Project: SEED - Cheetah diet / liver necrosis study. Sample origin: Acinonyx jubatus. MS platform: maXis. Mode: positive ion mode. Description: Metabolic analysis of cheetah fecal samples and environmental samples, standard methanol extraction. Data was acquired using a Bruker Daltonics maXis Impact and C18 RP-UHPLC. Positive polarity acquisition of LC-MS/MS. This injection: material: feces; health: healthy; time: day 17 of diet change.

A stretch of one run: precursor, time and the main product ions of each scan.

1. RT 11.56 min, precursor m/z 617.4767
90.9775 ; intensité 4
331.9529 ; intensité 3
455.9885 ; intensité 5
475.9940 ; intensité 5
477.9899 ; intensité 4
540.0054 ; intensité 25
559.5173 ; intensité 100
560.5229 ; intensité 48
561.5148 ; intensité 5
615.5793 ; intensité 11

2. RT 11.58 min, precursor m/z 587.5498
585.5397 ; intensité 5
587.5474 ; intensité 100

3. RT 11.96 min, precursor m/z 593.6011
158.9641 ; intensité 6
184.8888 ; intensité 3
218.9181 ; intensité 4
309.3289 ; intensité 19
310.3112 ; intensité 100
311.3174 ; intensité 19
327.3331 ; intensité 25
328.3448 ; intensité 6
590.4403 ; intensité 5
593.5956 ; intensité 9

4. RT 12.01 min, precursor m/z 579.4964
80.9475 ; intensité 4
90.9770 ; intensité 6
107.9697 ; intensité 5
288.0036 ; intensité 5
576.4118 ; intensité 4
577.3853 ; intensité 4
579.4944 ; intensité 100

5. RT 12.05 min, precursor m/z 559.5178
80.9482 ; intensité 7
559.5166 ; intensité 100
